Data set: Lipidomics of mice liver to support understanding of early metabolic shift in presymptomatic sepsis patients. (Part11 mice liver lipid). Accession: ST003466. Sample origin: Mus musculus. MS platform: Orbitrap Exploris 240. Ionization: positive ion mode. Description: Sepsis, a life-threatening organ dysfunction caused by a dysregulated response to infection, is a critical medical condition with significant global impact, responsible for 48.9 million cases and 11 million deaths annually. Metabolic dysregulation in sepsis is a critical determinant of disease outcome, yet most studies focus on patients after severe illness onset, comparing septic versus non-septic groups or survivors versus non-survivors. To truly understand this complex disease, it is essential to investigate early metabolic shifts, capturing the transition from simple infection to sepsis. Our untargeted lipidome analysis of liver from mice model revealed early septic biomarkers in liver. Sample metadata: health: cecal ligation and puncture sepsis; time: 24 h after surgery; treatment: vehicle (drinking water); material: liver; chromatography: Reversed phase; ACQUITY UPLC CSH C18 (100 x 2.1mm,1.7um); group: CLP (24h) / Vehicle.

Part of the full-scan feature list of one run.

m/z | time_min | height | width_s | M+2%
614.340 | 1.90 | 1.8e5 | 3 | -
630.306 | 1.90 | 1.6e5 | 5 | -
543.343 | 1.90 | 1.6e5 | 5 | -
662.322 | 1.91 | 1.2e6 | 3 | 9
427.303 | 1.91 | 7.3e5 | 3 | -
450.379 | 1.91 | 3.1e5 | 3 | -
387.310 | 1.91 | 2.7e5 | 4 | -
454.389 | 1.92 | 1.2e6 | 5 | -
523.097 | 1.96 | 3.3e5 | 2 | -
298.347 | 1.97 | 1.6e6 | 4 | -
550.387 | 1.97 | 1.4e6 | 3 | -
281.053 | 1.98 | 1.1e6 | 4 | -
224.063 | 1.98 | 8.9e5 | 4 | -
315.093 | 1.99 | 1.8e6 | 4 | -
203.086 | 1.99 | 1.8e6 | 3 | -
375.094 | 1.99 | 1.7e6 | 4 | -
299.062 | 1.99 | 1.7e6 | 4 | -
225.043 | 1.99 | 1.2e6 | 5 | -
581.188 | 1.99 | 9.1e5 | 3 | -
626.214 | 1.99 | 7.8e5 | 4 | -
227.022 | 1.99 | 7.0e5 | 3 | -
285.010 | 1.99 | 6.6e5 | 3 | -
248.059 | 1.99 | 6.5e5 | 3 | -
610.238 | 1.99 | 6.2e5 | 4 | -
225.061 | 1.99 | 6.0e5 | 5 | -
464.313 | 1.99 | 5.6e5 | 4 | -
503.107 | 1.99 | 5.3e5 | 4 | -
214.918 | 1.99 | 5.1e5 | 45 | -
536.166 | 1.99 | 3.9e5 | 5 | -
225.131 | 1.99 | 2.7e5 | 6 | -
504.306 | 2.00 | 1.1e6 | 4 | -
579.102 | 2.00 | 6.1e5 | 4 | -
598.186 | 2.00 | 4.6e5 | 3 | -
300.061 | 2.00 | 3.8e5 | 4 | -
424.364 | 2.00 | 2.1e5 | 7 | -
227.452 | 2.02 | 3.2e5 | 6 | -
518.369 | 2.03 | 1.3e6 | 3 | -
546.400 | 2.03 | 1.1e6 | 3 | -
574.431 | 2.03 | 9.6e5 | 3 | -
523.324 | 2.03 | 5.9e5 | 3 | -
480.405 | 2.06 | 9.4e5 | 5 | -
285.221 | 2.06 | 7.9e5 | 5 | -
267.211 | 2.07 | 2.3e5 | 4 | -
508.340 | 2.07 | 2.1e5 | 4 | -
222.112 | 2.07 | 1.7e5 | 50 | -
742.637 | 2.13 | 1.6e6 | 7 | -
728.623 | 2.13 | 6.6e5 | 6 | -
741.640 | 2.13 | 4.3e5 | 3 | -
744.643 | 2.13 | 2.3e5 | 2 | -
482.405 | 2.13 | 1.8e5 | 40 | -
473.195 | 2.14 | 1.8e5 | 7 | 56
483.226 | 2.15 | 9.9e5 | 5 | -
499.189 | 2.15 | 6.1e5 | 5 | -
371.240 | 2.15 | 4.8e5 | 5 | -
729.536 | 2.15 | 4.0e5 | 4 | 28
791.453 | 2.15 | 3.2e5 | 5 | 28
762.504 | 2.15 | 3.2e5 | 4 | -
496.340 | 2.15 | 2.9e5 | 5 | -
515.162 | 2.15 | 2.8e5 | 5 | -
236.168 | 2.15 | 2.5e5 | 7 | -
700.457 | 2.15 | 2.5e5 | 5 | -
815.477 | 2.15 | 2.5e5 | 4 | -
437.219 | 2.15 | 2.4e5 | 6 | -
726.470 | 2.15 | 2.3e5 | 4 | -
819.457 | 2.15 | 2.3e5 | 5 | -
651.536 | 2.15 | 2.1e5 | 4 | -
801.434 | 2.15 | 2.1e5 | 4 | 42
658.407 | 2.15 | 2.0e5 | 3 | -
517.162 | 2.15 | 1.8e5 | 5 | -
704.584 | 2.15 | 1.7e5 | 3 | -
685.520 | 2.16 | 1.1e6 | 4 | -
713.512 | 2.16 | 9.8e5 | 3 | 13
331.284 | 2.16 | 8.4e5 | 5 | -
735.485 | 2.16 | 7.2e5 | 4 | 48
797.475 | 2.16 | 7.0e5 | 4 | 14
683.543 | 2.16 | 6.1e5 | 3 | -
515.396 | 2.16 | 5.6e5 | 3 | -
706.507 | 2.16 | 4.9e5 | 5 | -
399.259 | 2.16 | 4.8e5 | 4 | -
714.473 | 2.16 | 4.6e5 | 5 | 21
401.247 | 2.16 | 4.2e5 | 5 | -
769.471 | 2.16 | 3.8e5 | 4 | -
369.240 | 2.16 | 3.3e5 | 5 | -
712.590 | 2.16 | 2.9e5 | 5 | -
712.515 | 2.16 | 2.7e5 | 3 | -
567.176 | 2.16 | 2.6e5 | 5 | -
875.471 | 2.16 | 2.5e5 | 4 | -
545.195 | 2.16 | 2.2e5 | 5 | -
669.548 | 2.16 | 2.2e5 | 4 | -
729.486 | 2.16 | 2.1e5 | 4 | -
433.210 | 2.16 | 2.1e5 | 3 | -
331.248 | 2.16 | 2.0e5 | 6 | -
654.332 | 2.16 | 1.6e5 | 5 | -
870.550 | 2.16 | 1.6e5 | 5 | -
313.274 | 2.17 | 1.1e6 | 5 | -
690.473 | 2.17 | 6.1e5 | 5 | 13
538.387 | 2.17 | 3.8e5 | 4 | -
447.100 | 2.17 | 2.6e5 | 4 | -
713.610 | 2.19 | 7.7e5 | 3 | -
743.640 | 2.19 | 7.3e5 | 7 | -
729.625 | 2.19 | 2.8e5 | 6 | -
467.199 | 2.19 | 1.6e5 | 7 | -
597.116 | 2.19 | 1.5e5 | 3 | 29
614.143 | 2.20 | 1.9e5 | 12 | -
228.196 | 2.20 | 1.9e5 | 5 | -
431.384 | 2.21 | 3.4e5 | 4 | -
459.416 | 2.21 | 1.8e5 | 3 | -
355.070 | 2.22 | 8.7e5 | 4 | 19
617.399 | 2.22 | 6.0e5 | 5 | -
476.217 | 2.22 | 4.3e5 | 4 | 23
448.185 | 2.22 | 3.0e5 | 3 | -
484.417 | 2.23 | 1.8e5 | 3 | -
568.156 | 2.26 | 3.2e5 | 4 | 30
690.141 | 2.26 | 1.9e5 | 5 | 61
718.172 | 2.26 | 1.7e5 | 4 | 51
540.124 | 2.27 | 4.4e5 | 5 | 36
523.097 | 2.27 | 3.2e5 | 5 | 29
538.387 | 2.29 | 7.0e5 | 5 | 4
725.278 | 2.32 | 3.7e5 | 3 | 38
424.415 | 2.34 | 3.6e5 | 4 | -
480.157 | 2.34 | 1.8e5 | 5 | 21
519.139 | 2.35 | 3.5e5 | 5 | 28
643.414 | 2.39 | 6.1e5 | 14 | 9
429.089 | 2.40 | 8.0e5 | 4 | 25
447.100 | 2.40 | 3.4e5 | 5 | 24
582.208 | 2.41 | 7.8e5 | 5 | 32
559.132 | 2.41 | 1.9e5 | 4 | 34
431.384 | 2.41 | 1.8e5 | 4 | -
484.436 | 2.46 | 2.2e5 | 4 | -
678.471 | 2.48 | 1.8e5 | 8 | 14
384.311 | 2.56 | 1.6e5 | 4 | -
469.081 | 2.57 | 5.3e5 | 4 | 22
547.403 | 2.57 | 3.5e5 | 4 | -
474.313 | 2.57 | 2.3e5 | 4 | -
519.371 | 2.57 | 2.1e5 | 4 | -
447.100 | 2.58 | 5.0e5 | 4 | 24
429.089 | 2.58 | 3.1e5 | 4 | 29
464.126 | 2.58 | 2.8e5 | 4 | 21
485.055 | 2.58 | 1.6e5 | 4 | 32
627.419 | 2.63 | 1.1e6 | 5 | 9
410.399 | 2.63 | 5.9e5 | 4 | -
470.386 | 2.64 | 2.6e5 | 4 | -
442.353 | 2.64 | 2.3e5 | 5 | -
447.308 | 2.64 | 1.9e5 | 5 | -
328.321 | 2.66 | 2.5e5 | 4 | -
456.405 | 2.68 | 8.1e5 | 5 | 6
530.376 | 2.71 | 1.9e5 | 5 | -
482.421 | 2.75 | 1.3e6 | 5 | 5
552.403 | 2.77 | 5.2e5 | 5 | -
455.334 | 2.79 | 2.1e5 | 4 | -
343.263 | 2.80 | 1.7e5 | 4 | -
350.893 | 2.85 | 1.8e5 | 40 | -
227.448 | 2.90 | 7.5e5 | 5 | -
672.205 | 2.90 | 7.4e5 | 6 | -
248.059 | 2.90 | 3.6e5 | 5 | -
241.074 | 2.91 | 1.7e6 | 4 | -
655.207 | 2.91 | 1.1e6 | 4 | -
684.257 | 2.92 | 1.6e6 | 4 | -
225.043 | 2.92 | 1.4e6 | 4 | -
299.061 | 2.92 | 1.2e6 | 5 | -
297.083 | 2.92 | 7.8e5 | 5 | -
207.032 | 2.92 | 7.6e5 | 5 | -
454.389 | 2.93 | 9.7e5 | 6 | -
431.314 | 2.93 | 8.4e5 | 5 | -
482.420 | 2.93 | 7.4e5 | 6 | -
214.918 | 2.95 | 2.9e5 | 10 | -
282.905 | 2.95 | 2.8e5 | 10 | -
222.112 | 2.97 | 1.6e5 | 12 | -
313.366 | 2.97 | 1.6e5 | 3 | -
747.592 | 2.99 | 4.4e5 | 3 | -
443.268 | 2.99 | 3.7e5 | 5 | -
470.386 | 3.01 | 3.1e5 | 3 | -
560.386 | 3.01 | 2.5e5 | 4 | -
426.358 | 3.01 | 1.8e5 | 3 | -
763.566 | 3.01 | 1.7e5 | 3 | -
588.418 | 3.02 | 4.5e5 | 4 | -
515.329 | 3.02 | 4.2e5 | 4 | -
371.240 | 3.02 | 3.3e5 | 5 | -
300.145 | 3.03 | 3.6e5 | 45 | -
614.141 | 3.03 | 3.4e5 | 6 | 48
319.263 | 3.09 | 3.3e5 | 4 | -
664.551 | 3.10 | 1.8e5 | 5 | -
274.274 | 3.10 | 1.6e5 | 43 | -
242.121 | 3.10 | 1.6e5 | 44 | -
511.257 | 3.12 | 1.1e6 | 6 | -
591.462 | 3.12 | 5.3e5 | 3 | -
613.444 | 3.12 | 3.6e5 | 5 | -
465.250 | 3.12 | 2.1e5 | 5 | -
595.208 | 3.12 | 1.9e5 | 7 | -
871.544 | 3.12 | 1.9e5 | 5 | -
764.158 | 3.12 | 1.8e5 | 3 | 46
643.418 | 3.12 | 1.8e5 | 6 | -
350.254 | 3.12 | 1.7e5 | 21 | -
791.548 | 3.13 | 9.1e5 | 3 | 34
371.241 | 3.13 | 6.4e5 | 5 | -
718.501 | 3.13 | 4.1e5 | 5 | -
762.569 | 3.13 | 3.5e5 | 5 | -
869.563 | 3.13 | 1.9e5 | 4 | -
627.424 | 3.13 | 1.7e5 | 5 | -
1006.719 | 3.13 | 1.6e5 | 7 | -
